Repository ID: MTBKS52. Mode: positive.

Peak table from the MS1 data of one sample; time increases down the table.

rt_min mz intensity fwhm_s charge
0.08 128.954 3.7e1 19 -
0.10 135.948 1.3e1 4 -
0.11 159.974 7.1e0 6 -
0.12 145.936 2.2e1 6 -
0.13 143.965 2.4e1 9 -
0.14 130.973 4.1e1 8 -
0.14 112.961 1.4e1 10 -
0.14 116.976 7.1e0 3 -
0.15 263.870 7.1e0 4 -
0.16 158.005 2.3e1 3 -
0.19 156.973 1.1e1 4 -
0.19 100.938 6.8e0 6 -
0.20 139.965 1.0e1 5 -
0.21 102.022 9.1e0 5 -
0.22 142.962 1.3e1 5 -
0.22 135.945 1.1e1 4 -
0.23 184.976 9.1e0 4 -
0.24 107.956 9.1e0 10 -
0.24 163.943 8.1e0 4 -
0.25 114.973 1.0e1 10 -
0.25 297.075 6.1e0 4 -
0.28 195.906 7.8e0 7 -
0.29 158.009 2.0e1 9 -
0.30 118.947 1.6e1 4 -
0.31 113.972 5.7e1 4 -
0.33 186.956 2.1e1 2 -
0.33 159.966 7.1e0 6 -
0.33 106.998 7.0e0 8 -
0.35 145.932 2.8e1 3 -
0.36 130.012 1.2e1 4 -
0.37 100.937 9.1e0 5 -
0.38 130.975 3.8e1 5 -
0.38 186.959 3.1e1 16 -
0.40 118.950 1.4e1 4 -
0.40 112.966 1.0e1 6 -
0.41 145.938 2.5e1 4 -
0.41 149.962 9.5e0 4 -
0.42 142.961 1.3e1 6 -
0.43 143.963 2.2e1 4 -
0.44 258.874 1.2e1 8 -
0.44 106.998 1.1e1 7 -
0.48 128.956 3.7e1 11 -
0.49 118.946 1.1e1 3 -
0.49 114.974 1.0e1 6 -
0.49 101.969 8.1e0 3 -
0.51 130.971 3.9e1 12 -
0.52 142.963 1.7e1 3 -
0.57 102.016 1.1e1 10 -
0.57 118.951 9.1e0 7 -
0.57 128.955 3.3e1 7 -
0.57 163.937 6.9e0 5 -
0.58 140.992 7.1e0 2 -
0.61 158.004 1.5e1 8 -
0.63 139.966 1.7e1 4 -
0.63 146.946 1.1e1 3 -
0.63 258.871 9.1e0 5 -
0.63 114.974 9.1e0 4 -
0.64 159.968 1.0e1 7 -
0.64 118.947 8.1e0 5 -
0.68 146.169 3.3e1 6 -
0.69 145.941 2.3e1 3 -
0.69 244.943 1.5e1 4 -
0.69 156.015 1.5e1 4 -
0.69 107.967 1.3e1 2 -
0.70 643.803 4.6e1 4 -
0.70 526.871 4.5e1 4 -
0.70 611.843 2.5e1 2 -
0.71 215.912 4.9e1 4 -
0.71 410.900 4.7e1 4 -
0.71 300.889 4.2e1 5 -
0.71 285.888 3.6e1 2 -
0.71 123.047 3.3e1 3 -
0.71 483.815 3.0e1 3 -
0.71 443.855 2.5e1 3 -
0.71 130.022 2.2e1 3 -
0.71 232.924 2.1e1 4 -
0.71 422.845 1.2e1 3 -
0.71 752.786 1.1e1 2 -
0.72 256.931 4.6e1 3 -
0.72 100.031 4.4e1 4 -
0.72 441.855 4.1e1 3 -
0.72 555.812 3.7e1 3 -
0.72 265.921 2.7e1 3 -
0.72 442.853 2.3e1 4 -
0.72 115.995 2.2e1 4 -
0.72 530.815 1.8e1 3 -
0.72 151.949 1.7e1 5 -
0.72 186.962 1.4e1 4 -
0.72 102.029 9.4e0 5 -
0.72 242.913 7.1e0 3 -
0.73 269.941 4.3e1 4 -
0.73 468.897 9.1e0 4 -
0.74 113.970 2.5e1 3 -
0.74 101.035 1.0e1 4 -
0.77 1080.401 4.5e1 2 -
0.78 1284.297 5.6e1 3 -
0.78 190.911 5.3e1 3 -
0.78 1368.243 4.9e1 3 -
0.79 881.497 5.9e1 2 -
0.79 1167.342 5.5e1 3 -
0.79 210.879 5.4e1 3 -
0.79 1291.272 4.1e1 3 -
0.79 1172.328 5.2e1 3 -
0.83 448.737 5.5e1 4 -
0.84 116.041 2.2e1 3 -
0.85 120.068 5.1e1 3 -
0.85 581.890 2.0e1 2 -
0.86 177.063 5.0e1 4 -
0.86 118.091 4.5e1 3 -
0.86 285.006 3.0e1 4 -
0.86 570.787 2.2e1 5 -
0.88 127.044 2.3e1 4 -
0.88 594.753 1.0e1 3 -
0.90 120.077 2.3e1 2 -
0.92 427.075 3.8e1 4 -
0.93 1125.228 3.3e1 4 -
0.94 1054.226 4.5e1 2 -
0.94 157.012 1.8e1 3 -
0.95 462.158 5.3e1 4 -
0.95 884.193 3.9e1 2 -
0.95 360.133 3.1e1 6 -
0.95 115.045 2.8e1 5 -
0.95 603.120 2.7e1 4 -
0.96 1032.217 6.0e1 2 -
0.96 136.067 5.4e1 2 -
0.96 1080.179 3.9e1 2 -
0.96 525.638 2.7e1 4 -
0.96 713.642 2.1e1 2 -
0.96 134.050 5.7e1 8 -
0.96 836.063 5.2e1 6 -
0.96 631.117 3.4e1 2 -
0.97 275.982 5.7e1 5 -
0.97 776.057 5.4e1 4 -
0.97 106.056 1.5e1 4 -
0.98 673.139 5.9e1 3 -
0.98 433.000 2.8e1 6 -
0.98 807.116 1.8e1 4 -
0.99 805.120 3.0e1 4 -
0.99 861.050 2.2e1 3 -
1.00 279.033 2.9e1 3 -
1.00 1201.136 2.9e1 4 -
1.01 465.044 8.1e0 6 -
1.01 143.042 1.0e1 3 -
1.02 118.089 5.9e1 4 -
1.02 518.988 2.0e1 3 -
1.02 219.090 2.0e1 4 -
1.02 783.141 1.3e1 2 -
1.03 105.117 8.1e0 5 -
1.04 293.005 1.8e1 3 -
1.04 825.981 7.1e0 5 -
1.05 115.040 1.7e1 4 -
1.06 230.983 1.8e1 5 -
1.07 185.008 4.9e1 5 -
1.07 286.909 9.1e0 6 -
1.08 185.004 5.6e1 10 -
1.09 322.950 2.4e1 6 -
1.09 276.105 2.0e1 6 -
1.10 277.023 5.9e1 9 -
1.10 138.062 2.0e1 3 -
1.10 231.967 1.3e1 5 -
1.10 105.114 1.3e1 4 -
1.10 544.082 1.2e1 6 -
1.11 115.044 1.8e1 6 -
1.11 433.993 7.1e0 6 -
1.11 465.989 7.1e0 4 -
1.12 321.949 2.5e1 5 -
1.12 205.950 2.2e1 4 -
1.12 334.953 1.7e1 5 -
1.12 349.976 1.0e1 5 -
1.13 489.153 6.2e0 5 -
1.14 362.989 3.5e1 7 -
1.14 139.044 1.8e1 3 -
1.16 494.992 2.1e1 6 -
1.16 129.020 1.0e1 10 -
1.17 276.109 5.5e1 6 -
1.18 148.066 4.4e1 7 -
1.18 143.031 1.1e1 3 -
1.18 202.952 8.1e0 5 -
1.20 127.043 2.3e1 5 -
1.20 189.038 1.6e1 3 -
1.20 490.155 8.1e0 4 -
1.21 138.048 7.7e0 6 -
1.24 277.095 5.0e1 3 -
1.24 396.022 3.4e1 8 -
1.25 114.978 1.2e1 4 -
1.25 174.074 1.1e1 3 -
1.26 152.059 4.8e1 4 -
1.26 158.964 3.1e1 9 -
1.29 101.030 2.6e1 5 -
1.30 115.044 2.6e1 7 -
1.30 157.017 2.2e1 6 -
1.30 145.970 1.1e1 4 -
1.31 136.065 4.2e1 2 -
1.31 189.038 2.0e1 8 -
1.31 127.047 1.1e1 4 -
1.31 139.022 9.1e0 4 -
1.32 148.064 2.9e1 7 -
1.32 157.010 2.1e1 5 -
1.33 129.022 1.1e1 4 -
1.33 377.048 1.0e1 3 -
